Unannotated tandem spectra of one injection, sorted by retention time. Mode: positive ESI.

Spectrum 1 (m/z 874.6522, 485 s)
874.646	100
311.294	89
312.296	18
857.617	5
313.300	4
858.621	3
177.113	3
871.619	3

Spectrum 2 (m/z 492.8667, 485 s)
492.862	100
484.349	82
173.153	44
482.371	41
484.851	33
481.871	23
272.196	22
482.878	20
490.384	20
115.111	20
231.201	20
243.176	19
214.152	18
490.883	18
485.349	17
117.092	12
269.720	12
273.182	11

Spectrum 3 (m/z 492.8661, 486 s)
484.347	100
492.862	92
481.871	83
482.373	49
115.112	35
484.849	33
173.154	31
243.175	27
485.352	26
490.380	20
214.154	19
231.195	19
272.198	16
490.884	14
298.741	14
185.132	13
482.872	11
233.175	10

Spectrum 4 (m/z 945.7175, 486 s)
173.154	100
231.194	42
289.235	28
115.112	25
791.558	24
174.157	23
232.198	16
97.066	12
233.182	12
115.073	11
159.138	11
176.137	11
324.131	11
332.133	11
290.238	10
101.093	9
140.105	9
311.296	9

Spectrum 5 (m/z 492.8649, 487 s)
173.154	100
492.863	85
484.347	63
481.871	59
484.849	47
115.112	47
490.383	45
214.155	41
482.372	38
490.415	35
269.716	24
231.195	22
485.348	19
272.199	19
449.375	19
239.151	17
185.133	16
474.367	15

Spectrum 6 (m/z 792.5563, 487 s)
792.549	100
788.598	16
311.293	13
507.276	13
789.593	12
508.286	11
312.297	11
133.086	10
313.300	8
184.072	8
573.296	6
789.157	6
513.707	5
504.328	5
111.077	5
499.326	5
568.038	5
542.729	5

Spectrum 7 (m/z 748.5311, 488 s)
748.526	100
312.298	15
744.574	14
463.253	11
745.571	11
241.201	9
313.300	8
231.202	7
269.721	6
745.514	6
173.155	6
311.289	5
727.542	5
320.248	5
357.776	4
435.822	4
124.995	4
262.197	4

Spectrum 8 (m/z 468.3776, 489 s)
468.373	100
449.387	26
195.117	19
209.112	19
152.956	17
451.475	17
114.979	16
313.281	16
113.130	15
218.810	15
206.118	14
264.165	14
225.065	13
275.256	13
285.276	13
323.329	13
328.083	13
408.163	13

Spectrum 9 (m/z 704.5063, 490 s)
704.502	100
419.218	23
694.987	21
697.456	16
177.111	14
312.301	13
341.335	13
568.859	13
420.229	12
695.504	12
311.303	11
700.544	11
560.845	8
243.150	8
265.170	8
701.480	8
358.282	7
89.059	7

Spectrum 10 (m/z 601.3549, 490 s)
189.054	100
471.216	61
599.453	34
295.091	27
161.095	18
135.044	18
472.220	17
256.106	14
582.504	13
321.145	12
215.105	11
237.085	11
133.066	10
278.133	8
131.046	8
134.074	8
159.040	7
92.024	7

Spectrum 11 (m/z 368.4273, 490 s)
368.424	100
366.139	13
364.411	5
118.063	4
123.113	4
199.111	4
125.137	4
312.075	4
147.116	4
217.072	4
324.338	4
90.975	4
271.099	4
304.101	4
282.995	3
351.886	3
119.081	3
227.131	3

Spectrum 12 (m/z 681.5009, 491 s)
681.494	100
133.087	19
311.302	12
365.134	11
366.144	9
673.485	9
678.436	8
91.047	8
124.083	8
177.113	7
184.882	7
472.783	7
678.552	6
129.053	6
679.420	6
135.087	5
338.100	5
379.317	5

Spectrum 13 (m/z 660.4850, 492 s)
660.479	100
133.086	31
177.113	20
651.458	19
650.967	18
657.604	16
337.104	14
653.449	14
471.772	13
269.177	12
134.090	11
657.482	11
146.094	11
493.956	11
658.461	11
358.274	10
466.269	10
656.510	10

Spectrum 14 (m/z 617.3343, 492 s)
617.328	100
615.444	41
497.382	8
538.468	6
142.936	4
239.083	4
539.466	3
243.116	3
498.384	2
317.236	2
572.409	2
177.111	2
329.244	2
537.379	2
397.259	2
493.410	2
155.071	2
340.717	2

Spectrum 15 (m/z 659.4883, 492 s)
133.084	100
656.506	37
538.464	30
531.374	25
300.936	24
446.818	24
106.073	21
357.063	21
541.396	21
102.063	20
612.252	20
651.467	20
111.113	19
117.093	19
154.099	19
360.202	19
433.368	19
650.960	19

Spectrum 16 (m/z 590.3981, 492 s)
510.433	100
493.410	66
311.292	31
511.437	27
494.406	22
515.390	17
283.170	13
587.397	12
315.268	11
415.242	9
309.152	9
117.087	9
130.153	9
239.139	9
271.174	9
583.936	9
343.307	8
463.252	8

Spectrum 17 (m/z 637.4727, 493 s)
559.417	100
637.470	86
560.423	38
554.460	26
555.466	21
515.393	18
561.420	10
628.952	10
634.433	10
635.301	9
634.305	8
629.453	7
631.425	7
635.408	6
133.084	6
215.129	6
629.954	5
631.927	5

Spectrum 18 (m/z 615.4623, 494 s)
615.454	100
177.111	11
606.943	10
133.086	9
537.437	6
221.138	5
178.114	5
102.068	4
124.077	4
424.286	4
515.146	4
117.093	4
155.096	4
113.141	4
175.092	4
495.274	4
89.061	4
421.246	4

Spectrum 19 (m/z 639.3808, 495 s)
559.420	100
560.419	33
561.409	13
239.149	10
629.470	10
594.419	9
637.474	9
631.429	9
177.110	8
295.690	7
628.961	7
515.392	7
252.164	6
254.141	6
291.048	6
377.795	6
507.288	6
516.395	6

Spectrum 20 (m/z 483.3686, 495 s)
483.366	100
481.363	7
423.312	6
467.374	6
173.155	5
312.293	5
370.735	5
107.085	4
177.107	4
257.250	4
481.299	4
220.877	4
226.218	4
242.221	4
249.104	4
209.121	4
285.848	4
463.392	4

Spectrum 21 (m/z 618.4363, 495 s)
616.460	100
615.454	97
618.435	84
615.958	72
607.440	26
606.951	20
538.477	17
415.271	15
607.958	13
537.442	12
133.088	12
599.437	11
177.114	11
265.164	9
577.866	9
144.076	9
263.177	9
613.346	9

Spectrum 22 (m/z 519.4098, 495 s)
510.891	100
519.405	77
511.394	65
173.153	38
511.892	37
513.370	37
311.290	25
115.112	21
513.869	20
327.761	12
298.741	11
214.154	11
301.214	11
231.194	10
233.173	9
117.091	9
302.207	8
269.719	8

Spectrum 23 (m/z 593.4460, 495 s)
593.441	100
584.926	18
585.433	14
133.086	13
587.403	10
585.938	9
515.394	6
458.783	5
311.296	4
144.082	4
155.098	3
210.119	3
591.388	3
102.063	3
337.755	3
499.353	3
586.086	3
586.419	3

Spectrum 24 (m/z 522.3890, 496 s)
522.384	100
510.891	85
513.368	70
511.391	66
519.906	59
513.872	50
519.406	46
173.153	43
511.891	37
311.291	29
231.196	26
520.404	24
115.112	24
514.373	23
272.197	21
233.172	18
117.092	17
174.158	15

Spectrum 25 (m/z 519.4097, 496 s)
510.892	100
519.406	96
511.392	69
173.153	46
513.369	38
511.894	25
269.718	22
231.195	19
513.872	18
115.111	13
214.156	11
272.197	10
243.174	10
174.157	9
298.739	8
117.091	8
327.758	8
270.222	7

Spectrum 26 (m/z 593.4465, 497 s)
593.441	100
585.425	18
584.924	16
588.418	15
133.084	15
102.065	14
294.297	9
591.381	9
365.132	9
516.399	9
215.128	8
507.368	8
585.586	8
585.935	7
125.093	7
175.098	7
555.859	7
589.929	7

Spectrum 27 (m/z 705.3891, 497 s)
705.381	100
585.432	33
586.434	17
239.089	11
605.449	9
625.483	8
625.425	8
479.155	7
204.088	6
353.152	6
205.004	5
497.378	5
265.018	5
335.060	5
643.366	5
215.141	5
269.722	5
703.529	5

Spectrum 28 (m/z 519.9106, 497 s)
510.891	100
511.391	82
519.905	69
173.154	43
513.372	42
511.893	35
513.868	35
117.092	21
269.718	16
115.111	15
231.192	10
514.375	10
298.738	9
272.196	9
233.174	9
270.221	9
327.758	9
289.234	8

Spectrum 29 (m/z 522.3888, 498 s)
522.384	100
519.907	69
173.153	65
511.392	58
513.370	55
519.405	53
513.871	51
510.893	43
511.893	35
115.111	27
214.154	25
520.409	18
514.373	16
269.718	16
174.157	16
301.217	15
231.195	14
512.397	14

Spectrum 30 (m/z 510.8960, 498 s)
510.890	100
173.153	56
231.194	53
289.234	34
117.090	33
233.177	32
214.155	31
269.719	30
508.373	28
115.110	27
270.222	27
301.215	21
462.841	19
298.741	16
175.132	15
464.839	15
243.176	15
272.197	14

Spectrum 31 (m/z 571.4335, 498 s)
571.428	100
562.917	27
563.417	17
565.397	9
133.084	8
258.243	7
311.296	5
436.768	5
564.421	5
177.111	5
563.914	5
221.145	4
377.793	4
256.181	4
162.136	3
177.012	3
200.097	3
201.108	3

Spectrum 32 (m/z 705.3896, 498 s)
705.384	100
585.434	25
586.436	8
283.109	7
588.438	5
145.096	5
625.487	5
405.286	4
288.145	4
578.889	4
133.093	4
149.050	4
195.060	4
309.126	4
127.147	3
149.016	3
185.082	3
220.820	3

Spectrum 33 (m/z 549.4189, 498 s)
549.416	100
540.905	33
541.403	16
543.376	13
541.899	12
133.085	10
245.136	8
228.130	6
543.880	6
415.266	5
177.112	4
243.159	3
131.069	3
243.252	3
511.400	3
311.211	3
414.756	3
105.031	3

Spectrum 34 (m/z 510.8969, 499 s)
173.153	100
510.891	69
115.110	53
231.194	42
508.369	29
507.365	24
272.195	23
509.380	22
289.237	21
243.176	21
269.720	19
214.155	18
291.216	17
301.216	16
405.321	16
298.738	15
117.091	14
347.278	14

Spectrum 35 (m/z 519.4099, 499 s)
510.890	100
519.404	76
511.391	61
513.369	48
173.153	33
511.894	26
269.718	21
115.111	16
513.871	14
231.195	12
117.091	11
272.194	10
214.153	9
301.216	9
233.173	8
298.740	8
243.171	8
299.242	7

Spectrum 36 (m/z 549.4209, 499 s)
549.415	100
541.405	46
540.902	36
543.883	11
341.307	10
541.901	8
135.081	8
511.394	7
539.490	7
133.088	7
227.121	6
115.962	6
529.405	6
526.283	5
215.129	5
415.264	5
497.378	5
172.108	5

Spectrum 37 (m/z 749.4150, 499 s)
749.408	100
629.455	28
630.462	13
649.471	6
142.938	4
309.126	4
449.311	4
631.469	4
157.125	4
173.154	4
645.445	3
301.026	3
227.206	3
647.454	3
747.560	3
104.106	3
95.090	3
232.204	3

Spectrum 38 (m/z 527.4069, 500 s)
527.403	100
518.890	63
524.361	27
519.389	16
524.861	16
521.869	11
525.370	9
519.892	8
521.367	7
133.088	5
177.111	5
243.153	5
525.866	5
525.276	4
392.750	4
229.145	3
134.088	3
520.902	3

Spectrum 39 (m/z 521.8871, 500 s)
521.883	100
510.892	79
511.393	56
519.403	53
513.370	51
519.907	34
511.897	33
513.870	29
115.112	28
243.175	23
231.194	22
173.153	20
233.174	17
298.744	14
514.369	12
117.089	12
174.155	11
241.195	11

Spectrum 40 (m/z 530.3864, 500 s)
527.401	100
530.379	92
527.901	78
518.888	67
519.386	61
521.366	49
521.870	40
519.889	36
528.405	30
133.087	24
177.111	17
298.167	16
339.286	15
520.393	14
229.148	13
421.230	12
510.367	11
510.877	11

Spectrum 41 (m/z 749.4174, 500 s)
629.461	100
173.148	24
630.459	22
231.199	20
669.501	17
212.171	15
649.477	14
265.089	13
282.286	13
356.785	13
648.475	13
661.500	13
172.022	12
183.094	12
223.080	12
371.225	12
537.365	12
732.899	12

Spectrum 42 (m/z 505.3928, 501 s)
496.875	100
505.388	91
497.374	38
499.353	31
499.855	14
498.375	13
497.878	12
362.228	9
500.356	9
488.368	9
373.206	8
341.342	7
373.718	7
173.152	6
497.428	6
133.085	5
177.111	5
498.875	5

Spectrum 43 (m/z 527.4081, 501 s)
527.401	100
518.890	60
519.389	40
493.388	18
524.356	18
521.368	17
229.143	17
524.858	14
339.285	9
525.369	9
520.386	8
393.251	7
519.890	7
525.257	7
229.218	6
384.742	6
424.314	6
521.870	6

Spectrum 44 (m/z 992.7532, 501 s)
992.741	100
837.460	9
976.716	9
697.632	7
281.148	7
337.101	6
738.896	6
854.973	6
975.560	6
401.100	6
977.709	6
417.836	5
975.717	4

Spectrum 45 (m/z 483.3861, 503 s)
474.862	100
475.364	53
477.335	47
477.845	23
133.086	19
481.368	18
475.868	17
478.342	15
481.274	14
201.162	11
155.093	11
348.723	10
475.788	10
340.213	10
380.779	10
97.100	9
144.077	9
177.110	9

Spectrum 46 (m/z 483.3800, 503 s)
474.862	100
477.339	67
483.377	58
475.362	49
477.842	27
481.363	19
475.863	14
133.085	11
351.705	10
481.244	10
478.335	10
253.296	10
348.717	9
349.212	7
481.214	7
295.710	7
481.809	7
380.284	6

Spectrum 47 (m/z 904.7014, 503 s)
904.692	100
133.080	7
887.671	7
888.662	5
407.023	4
450.250	4
355.307	4
848.312	4
134.095	4
841.176	4
583.404	4
183.210	3
305.232	3
895.044	3
113.136	3
541.669	3
893.079	3
902.677	3

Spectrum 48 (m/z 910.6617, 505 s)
906.692	100
734.127	61
907.713	57
890.677	55
908.716	43
408.400	41
870.999	41
311.290	39
466.364	39
791.197	37
905.696	27

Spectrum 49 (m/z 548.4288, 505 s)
539.912	100
548.427	70
540.417	44
539.497	31
542.393	29
173.151	26
347.277	22
269.718	20
243.941	16
541.415	15
542.895	15
540.914	14
214.153	13
407.320	12
115.109	11
388.279	10
247.087	10
294.031	10

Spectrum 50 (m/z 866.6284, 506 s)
866.624	100
862.669	35
863.673	16
337.111	11
845.635	10
393.294	10
344.349	9
176.151	9
645.182	9
864.687	9
310.226	8
375.332	8
475.342	8
828.921	8
785.169	7
300.017	7
477.363	7
862.775	7

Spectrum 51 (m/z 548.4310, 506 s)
548.427	100
539.914	85
540.413	49
173.152	29
540.913	25
542.391	18
231.195	17
115.112	16
542.893	16
117.091	13
233.172	11
541.419	11
298.741	11
243.174	10
175.130	9
214.156	8
272.197	8
543.389	8

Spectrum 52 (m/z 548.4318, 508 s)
548.425	100
539.911	54
540.411	42
173.153	21
542.389	18
540.918	13
542.892	12
269.719	11
115.111	11
298.738	9
231.195	9
117.091	8
233.174	7
541.419	5
289.237	5
327.763	5
243.175	4
175.133	4

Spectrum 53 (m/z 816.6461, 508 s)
816.639	100
799.613	13
429.240	10
800.607	5
413.265	4
177.110	4
430.253	4
385.372	3
227.212	3
813.480	3
814.524	3
133.084	2
166.125	2
336.068	2
814.626	2
171.139	2
491.361	2
491.418	2

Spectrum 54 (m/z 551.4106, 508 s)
548.928	100
551.406	86
548.424	70
540.410	64
542.388	51
539.912	47
540.916	39
173.152	35
549.429	35
542.888	27
115.111	21
233.175	18
543.392	17
231.193	15
298.743	14
243.175	12
541.413	12
327.761	10

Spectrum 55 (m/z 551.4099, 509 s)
551.405	100
548.926	51
548.425	48
539.911	39
540.412	34
173.153	30
542.390	26
549.428	24
231.195	14
542.892	13
540.916	13
115.111	12
117.090	9
243.176	9
272.195	9
269.718	8
298.739	8
233.171	8

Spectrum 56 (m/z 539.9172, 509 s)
539.914	100
173.153	80
231.192	47
115.111	40
117.091	33
269.718	26
298.738	25
214.155	15
272.197	15
175.130	15
270.218	14
289.237	14
233.174	13
270.722	13
356.784	12
347.280	11
301.217	11
159.136	10

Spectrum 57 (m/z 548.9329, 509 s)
548.927	100
539.911	85
540.413	66
542.387	36
173.154	33
540.914	24
542.891	19
115.111	18
233.174	16
298.738	13
269.717	12
117.090	11
231.195	11
243.176	10
541.415	8
272.197	7
543.394	7
327.758	6

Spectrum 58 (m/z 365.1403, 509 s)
363.287	100
337.838	53
355.138	53
133.065	50
165.078	50
224.183	50
267.116	50

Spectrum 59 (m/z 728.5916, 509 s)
728.588	100
711.560	15
712.562	8
133.087	5
337.104	4
117.095	3
713.569	3
442.270	3
518.440	3
549.442	3
206.141	3
222.134	3
345.915	3
559.367	3
666.561	3
459.282	2
617.533	2
111.109	2

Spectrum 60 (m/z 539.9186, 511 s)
539.911	100
173.153	82
231.194	43
233.174	31
269.719	31
115.111	29
272.197	27
407.292	25
117.090	24
241.200	24
405.317	21
298.738	20
289.236	19
291.216	19
299.237	17
214.154	17
327.757	15
251.188	15

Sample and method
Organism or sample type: Homo sapiens
Mass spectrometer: maXis
This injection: material: skin swab
Dataset: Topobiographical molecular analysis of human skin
